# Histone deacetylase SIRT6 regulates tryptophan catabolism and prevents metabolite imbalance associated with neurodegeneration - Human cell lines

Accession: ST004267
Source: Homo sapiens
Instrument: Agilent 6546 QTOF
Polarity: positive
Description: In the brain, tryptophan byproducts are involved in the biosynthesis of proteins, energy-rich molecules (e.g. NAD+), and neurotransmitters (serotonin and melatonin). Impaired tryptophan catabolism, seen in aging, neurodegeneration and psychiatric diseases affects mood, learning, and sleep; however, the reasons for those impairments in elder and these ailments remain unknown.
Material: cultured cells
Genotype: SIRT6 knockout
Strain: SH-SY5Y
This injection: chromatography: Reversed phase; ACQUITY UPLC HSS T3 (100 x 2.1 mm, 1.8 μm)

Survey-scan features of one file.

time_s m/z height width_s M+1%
157 233.149 3.7e4 5 -
157 329.181 2.8e4 6 -
157 454.182 2.6e4 8 -
157 112.037 2.3e4 58 -
157 360.139 1.7e4 8 -
158 265.085 2.4e4 11 -
158 459.115 2.0e4 5 -
158 101.003 2.0e4 44 -
158 211.105 1.9e4 5 -
158 307.260 1.8e4 59 -
159 316.136 9.1e4 6 -
159 184.058 8.5e4 5 -
159 203.081 6.2e4 5 22
159 243.073 4.4e4 5 -
159 162.076 3.8e4 6 -
159 136.048 2.5e4 59 -
159 233.099 2.2e4 9 -
159 265.056 2.1e4 5 -
159 338.117 1.7e4 6 -
161 451.092 7.7e4 5 -
161 218.981 6.7e4 5 -
161 312.095 5.0e4 6 -
161 198.052 4.5e4 5 -
161 181.026 3.4e4 5 -
161 296.088 2.6e4 5 -
161 135.003 2.4e4 40 -
161 212.091 2.1e4 6 -
161 269.112 2.0e4 6 -
161 405.233 1.7e4 5 -
161 327.094 1.6e4 5 -
162 296.121 1.4e5 6 16
162 326.145 9.4e4 6 16
162 96.921 6.4e4 45 -
162 172.144 5.4e4 6 -
162 263.095 4.6e4 5 -
162 274.139 4.6e4 5 -
162 144.065 4.3e4 8 -
162 191.040 4.1e4 46 -
162 201.073 3.9e4 6 -
162 137.071 3.7e4 45 -
162 196.865 3.0e4 36 -
162 166.047 2.7e4 6 -
162 256.820 2.5e4 36 -
162 158.963 1.6e4 39 -
163 138.906 8.5e4 38 -
163 298.113 3.8e4 5 -
163 148.935 1.7e4 38 -
164 120.065 1.4e5 66 -
164 144.047 7.0e4 5 -
164 140.903 6.1e4 36 -
164 210.075 5.1e4 6 -
164 104.107 3.6e4 61 -
164 245.149 3.2e4 8 -
164 106.026 2.3e4 56 -
164 646.986 1.6e4 48 -
166 82.945 8.4e4 50 -
166 254.823 1.8e4 35 -
166 148.004 1.7e4 59 -
167 239.102 8.6e4 6 -
167 198.862 2.9e4 36 -
167 261.084 2.0e4 6 -
167 653.887 1.9e4 36 -
168 134.044 5.1e4 56 -
168 265.111 3.5e4 46 -
168 218.102 2.8e4 6 -
168 253.118 2.6e4 6 -
168 169.047 1.8e4 6 -
168 375.223 1.7e4 6 -
168 429.197 1.6e4 8 -
169 294.144 1.3e5 6 17
169 310.139 6.7e4 8 18
169 200.091 5.9e4 6 -
169 305.085 4.3e4 5 -
169 283.103 4.0e4 6 -
169 316.126 3.0e4 6 -
169 625.004 2.9e4 84 -
169 279.229 2.6e4 58 20
169 262.066 2.4e4 6 -
169 97.088 2.1e4 6 -
169 256.058 1.9e4 6 -
171 217.154 1.2e5 6 -
171 241.079 1.1e5 8 -
171 173.128 9.6e4 6 -
171 195.110 8.1e4 6 -
171 372.082 7.6e4 6 16
171 137.045 5.1e4 5 -
171 441.104 3.0e4 6 -
171 385.218 2.6e4 6 -
171 257.053 2.6e4 9 -
171 175.086 2.3e4 8 -
171 419.122 1.8e4 5 -
171 232.154 1.8e4 6 -
172 408.106 7.8e4 6 17
172 172.042 5.5e4 9 -
172 247.111 2.4e4 6 -
172 430.088 2.0e4 6 -
173 378.132 5.4e4 6 16
173 688.154 2.4e4 8 27
173 387.234 2.3e4 6 -
173 710.136 2.2e4 8 -
173 190.053 1.7e4 8 -
174 229.154 3.0e4 6 -
174 362.155 2.5e4 6 -
176 250.093 9.6e4 5 12
176 429.244 4.1e4 6 -
176 577.245 3.6e4 6 -
176 151.035 3.2e4 40 -
176 380.147 2.7e4 6 -
177 267.133 6.7e4 6 16
177 230.138 5.2e4 6 -
177 483.990 2.7e4 54 -
177 125.986 2.4e4 40 -
177 313.074 1.7e4 6 -
178 269.110 1.3e5 6 12
178 100.112 9.4e4 6 -
178 291.092 4.4e4 6 -
178 211.107 3.6e4 6 -
178 235.110 2.8e4 5 -
179 174.112 4.8e4 6 -
179 628.900 2.4e4 38 -
179 618.871 1.7e4 53 -
181 443.212 2.1e4 9 30
182 262.164 1.2e5 8 14
182 186.019 8.2e4 6 -
182 560.266 7.6e4 6 26
182 276.144 5.9e4 8 15
182 280.637 4.4e4 6 -
182 603.022 3.5e4 83 22
182 143.068 3.4e4 5 -
182 208.001 3.3e4 6 -
182 334.154 2.8e4 6 -
182 582.248 2.6e4 6 -
182 578.923 2.3e4 38 -
182 319.089 2.0e4 8 -
182 146.154 1.6e4 5 -
183 606.918 1.0e5 38 19
183 90.976 8.9e4 36 -
183 297.107 7.6e4 9 15
183 122.027 4.0e4 9 -
183 158.002 3.1e4 35 -
183 257.247 2.8e4 56 -
183 272.160 2.1e4 15 -
183 110.008 1.8e4 41 -
183 471.207 1.6e4 10 -
184 138.091 5.0e4 6 -
184 373.207 4.6e4 6 21
184 402.093 2.6e4 6 -
184 280.960 2.2e4 40 23
184 260.149 1.6e4 14 -
186 232.117 9.9e4 8 14
186 238.012 9.6e4 6 -
186 259.092 7.3e4 5 -
186 281.074 6.6e4 6 -
186 73.532 6.1e4 30 -
186 127.050 5.1e4 5 -
186 311.123 5.0e4 8 19
186 265.079 4.2e4 5 -
187 303.094 2.9e4 8 -
187 232.003 2.4e4 6 -
187 59.049 1.9e4 8 -
188 178.107 3.6e4 5 -
190 328.138 7.2e4 8 16
190 164.074 6.7e4 5 -
190 370.053 3.1e4 6 -
190 222.029 1.9e4 13 -
191 192.987 1.2e5 6 -
191 338.097 1.0e5 11 13
191 347.011 9.2e4 6 12
191 144.102 8.4e4 6 -
191 287.060 8.3e4 6 23
191 684.007 8.2e4 9 21
191 325.029 8.0e4 6 -
191 287.073 7.8e4 6 -
191 171.005 6.8e4 8 -
191 705.989 6.6e4 11 24
191 227.995 6.1e4 8 -
191 507.042 4.9e4 8 -
191 419.102 4.9e4 5 -
191 435.080 4.7e4 5 -
191 303.038 4.4e4 6 -
191 319.010 4.2e4 5 -
191 156.042 3.9e4 8 -
191 152.023 3.7e4 6 -
191 368.992 3.5e4 8 -
191 714.937 3.5e4 9 30
191 727.971 3.0e4 11 25
191 838.031 2.5e4 8 33
191 289.050 2.4e4 5 -
191 375.001 2.3e4 9 -
191 860.013 2.3e4 8 30
191 150.076 2.3e4 6 -
191 144.034 2.1e4 5 -
191 529.024 2.1e4 8 -
191 346.981 2.1e4 10 -
191 294.091 1.9e4 5 -
191 749.953 1.8e4 11 -
191 110.034 1.8e4 10 -
191 457.061 1.8e4 5 -
191 116.050 1.7e4 5 -
191 119.040 1.7e4 9 -
